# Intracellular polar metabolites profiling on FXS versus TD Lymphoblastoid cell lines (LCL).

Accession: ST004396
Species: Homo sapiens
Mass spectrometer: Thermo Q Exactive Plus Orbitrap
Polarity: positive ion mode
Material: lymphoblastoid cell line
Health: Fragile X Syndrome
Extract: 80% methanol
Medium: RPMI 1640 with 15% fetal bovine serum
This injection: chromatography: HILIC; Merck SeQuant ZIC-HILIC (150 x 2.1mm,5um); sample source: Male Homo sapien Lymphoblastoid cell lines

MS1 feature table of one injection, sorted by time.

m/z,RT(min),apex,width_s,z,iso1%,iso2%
370.367,1.09,1.7e5,7,-,-,-
197.165,1.09,1.3e5,13,-,-,-
232.040,1.09,1.3e5,7,-,-,-
356.315,1.09,1.2e5,16,-,-,-
126.128,1.09,1.2e5,20,-,-,-
236.027,1.09,9.3e4,12,-,-,-
174.149,1.09,9.0e4,13,-,-,-
151.123,1.09,6.7e4,32,-,-,-
206.118,1.09,5.9e4,9,-,-,-
186.149,1.09,5.7e4,55,-,-,-
600.467,1.09,5.7e4,90,-,-,-
215.125,1.09,5.6e4,23,-,-,-
190.122,1.09,5.6e4,75,-,-,-
223.169,1.09,5.5e4,20,-,-,-
332.331,1.09,5.3e4,30,-,-,-
527.435,1.09,5.3e4,6,-,-,-
167.154,1.09,5.2e4,30,-,-,-
185.111,1.09,5.1e4,75,-,-,-
292.227,1.09,5.0e4,7,-,-,-
98.060,1.09,4.9e4,51,-,-,-
146.060,1.09,4.8e4,41,-,-,-
126.103,1.09,4.8e4,74,-,-,-
304.300,1.09,4.8e4,32,-,-,-
101.060,1.09,4.7e4,57,-,-,-
214.159,1.09,4.6e4,44,-,-,-
195.138,1.09,4.4e4,52,-,-,-
408.244,1.09,4.4e4,20,-,-,-
416.373,1.09,4.3e4,51,-,-,-
369.428,1.09,4.3e4,28,-,-,-
103.593,1.09,4.0e4,64,-,-,-
571.460,1.09,3.9e4,19,-,-,-
105.074,1.09,3.9e4,20,-,-,-
188.005,1.09,3.7e4,17,-,-,-
184.170,1.09,3.7e4,44,-,-,-
159.157,1.09,3.6e4,61,-,-,-
163.087,1.09,3.3e4,48,-,-,-
182.118,1.09,3.2e4,7,-,-,-
258.206,1.09,3.0e4,19,-,-,-
151.112,1.11,5.2e4,80,-,-,-
141.066,1.11,3.9e4,52,-,-,-
82.066,1.14,2.6e4,15,-,-,-
190.159,1.16,3.6e4,23,-,-,-
206.147,1.18,4.6e4,68,-,-,-
201.164,1.21,3.7e4,77,-,-,-
295.226,1.21,3.5e4,12,-,-,-
158.118,1.23,1.9e5,6,-,-,-
220.040,1.23,1.7e5,6,-,-,-
198.079,1.23,1.3e5,9,-,-,-
221.034,1.23,1.2e5,6,-,-,-
154.053,1.23,1.2e5,10,-,-,-
198.089,1.23,8.8e4,12,-,-,-
150.091,1.23,6.9e4,42,-,-,-
87.068,1.23,6.9e4,36,-,-,-
160.901,1.23,6.2e4,65,-,-,-
384.347,1.23,5.9e4,33,-,-,-
284.331,1.23,5.9e4,33,-,-,-
165.102,1.23,5.5e4,77,-,-,-
340.321,1.23,5.2e4,9,-,-,-
236.164,1.23,5.1e4,46,-,-,-
223.033,1.23,4.9e4,10,-,-,-
321.131,1.23,4.5e4,58,-,-,-
174.112,1.23,4.4e4,29,-,-,-
143.082,1.23,4.1e4,52,-,-,-
104.625,1.23,3.9e4,26,-,-,-
176.107,1.23,3.7e4,45,-,-,-
197.128,1.23,3.2e4,13,-,-,-
200.128,1.23,3.2e4,7,-,-,-
207.138,1.23,2.9e4,9,-,-,-
96.064,1.23,2.9e4,13,-,-,-
143.107,1.23,2.6e4,10,-,-,-
119.086,1.26,1.1e5,33,-,-,-
163.133,1.26,2.7e4,17,-,-,-
188.128,1.28,3.7e4,51,-,-,-
262.144,1.28,2.7e4,12,-,-,-
658.509,1.31,4.9e4,48,-,-,-
212.149,1.31,4.0e4,19,-,-,-
235.169,1.31,4.0e4,29,-,-,-
527.434,1.31,3.9e4,13,-,-,-
138.103,1.31,3.1e4,7,-,-,-
150.055,1.31,3.0e4,17,-,-,-
126.066,1.33,6.1e4,38,-,-,-
168.946,1.33,4.5e4,58,-,-,-
235.080,1.33,3.4e4,33,-,-,-
432.279,1.33,3.1e4,10,-,-,-
365.207,1.38,4.8e4,74,-,-,-
144.988,1.38,4.2e4,9,-,-,-
87.103,1.38,4.2e4,10,-,-,-
254.175,1.38,3.2e4,12,-,-,-
224.128,1.38,3.1e4,39,-,-,-
203.121,1.40,5.1e4,35,-,-,-
242.175,1.40,4.7e4,35,-,-,-
184.133,1.40,3.9e4,19,-,-,-
158.081,1.40,3.9e4,44,-,-,-
228.123,1.40,3.2e4,14,-,-,-
201.160,1.40,2.8e4,10,-,-,-
154.097,1.40,2.5e4,12,-,-,-
195.149,1.40,2.2e4,10,-,-,-
104.117,1.43,1.1e5,7,-,-,-
198.149,1.43,5.9e4,33,-,-,-
550.628,1.43,5.4e4,22,-,-,-
234.918,1.43,5.1e4,68,-,-,-
332.331,1.43,4.6e4,12,-,-,-
173.136,1.43,4.4e4,30,-,-,-
182.117,1.43,4.3e4,14,-,-,-
216.066,1.43,4.0e4,12,-,-,-
168.066,1.43,3.9e4,23,-,-,-
132.066,1.43,3.9e4,41,-,-,-
214.253,1.43,3.8e4,23,-,-,-
309.227,1.43,3.8e4,49,-,-,-
140.071,1.43,3.7e4,71,-,-,-
141.113,1.43,3.6e4,14,-,-,-
166.064,1.43,3.5e4,17,-,-,-
175.090,1.43,3.1e4,10,-,-,-
163.086,1.43,2.7e4,28,-,-,-
189.148,1.43,2.6e4,12,-,-,-
135.117,1.43,2.6e4,16,-,-,-
188.143,1.43,2.6e4,7,-,-,-
157.097,1.45,4.2e4,91,-,-,-
83.086,1.45,3.5e4,42,-,-,-
212.128,1.45,2.6e4,17,-,-,-
286.958,1.47,4.5e4,41,-,-,-
200.201,1.47,3.9e4,46,-,-,-
87.056,1.47,3.6e4,17,-,-,-
198.128,1.50,4.6e4,88,-,-,-
105.045,1.50,3.6e4,9,-,-,-
876.799,1.50,3.4e4,16,-,-,-
365.157,1.50,3.4e4,19,-,-,-
157.079,1.52,1.0e5,17,-,-,-
196.126,1.52,6.2e4,23,-,-,-
202.144,1.52,4.6e4,46,-,-,-
178.086,1.52,4.6e4,81,-,-,-
182.048,1.52,3.7e4,20,-,-,-
148.087,1.52,3.0e4,22,-,-,-
134.071,1.52,2.6e4,13,-,-,-
89.060,1.55,3.6e4,12,-,-,-
223.169,1.55,3.6e4,15,-,-,-
261.121,1.55,3.2e4,19,-,-,-
238.199,1.57,1.0e5,32,-,-,-
86.105,1.57,5.6e4,16,-,-,-
78.956,1.57,5.4e4,22,-,-,-
405.199,1.57,4.7e4,36,-,-,-
236.027,1.57,4.3e4,22,-,-,-
206.067,1.57,4.0e4,28,-,-,-
98.080,1.57,3.6e4,28,-,-,-
369.428,1.57,3.5e4,26,-,-,-
165.139,1.57,3.0e4,15,-,-,-
176.139,1.57,2.8e4,13,-,-,-
105.045,1.60,3.4e4,13,-,-,-
129.066,1.60,3.3e4,20,-,-,-
199.170,1.60,3.2e4,16,-,-,-
182.190,1.62,3.0e5,45,-,-,-
149.074,1.62,1.9e5,46,-,-,-
86.094,1.62,1.5e5,29,-,-,-
104.118,1.62,1.3e5,16,-,-,-
146.060,1.62,7.0e4,9,-,-,-
86.089,1.62,6.0e4,25,-,-,-
154.134,1.62,5.6e4,39,-,-,-
100.051,1.62,5.4e4,84,-,-,-
222.149,1.62,4.8e4,15,-,-,-
102.088,1.62,4.8e4,12,-,-,-
145.097,1.62,4.7e4,41,-,-,-
174.112,1.62,4.4e4,19,-,-,-
432.280,1.62,3.9e4,7,-,-,-
132.089,1.62,3.8e4,25,-,-,-
195.138,1.62,3.7e4,13,-,-,-
153.066,1.62,3.6e4,15,-,-,-
240.152,1.62,3.6e4,13,-,-,-
152.082,1.62,3.5e4,12,-,-,-
171.157,1.62,3.4e4,13,-,-,-
103.087,1.62,3.3e4,15,-,-,-
256.263,1.62,3.2e4,15,-,-,-
116.118,1.64,5.4e4,36,-,-,-
204.051,1.64,4.8e4,68,-,-,-
203.223,1.64,3.4e4,15,-,-,-
154.086,1.67,4.8e4,38,-,-,-
170.154,1.67,4.1e4,23,-,-,-
235.169,1.67,3.7e4,15,-,-,-
174.091,1.67,2.9e4,15,-,-,-
644.493,1.67,2.8e4,12,-,-,-
139.050,1.69,7.0e4,39,-,-,-
122.081,1.69,4.6e4,42,-,-,-
87.068,1.72,4.1e4,17,-,-,-
86.100,1.74,1.0e5,17,-,-,-
179.126,1.74,9.3e4,52,-,-,-
124.112,1.74,4.4e4,32,-,-,-
125.082,1.74,3.9e4,83,-,-,-
284.197,1.76,1.1e5,43,-,-,-
218.211,1.76,4.0e4,42,-,-,-
332.331,1.79,3.9e4,7,-,-,-
132.081,1.79,3.4e4,7,-,-,-
339.289,1.81,2.3e5,9,-,-,-
767.565,1.81,1.7e5,6,-,-,-
222.116,1.81,8.9e4,12,-,-,-
211.180,1.81,6.2e4,33,-,-,-
876.799,1.81,3.5e4,10,-,-,-
836.543,1.84,3.4e5,9,1,54,-
603.534,1.84,2.5e5,9,1,45,-
814.559,1.84,2.3e5,9,1,54,-
605.550,1.84,2.3e5,9,1,53,-
887.562,1.84,1.9e5,7,1,44,-
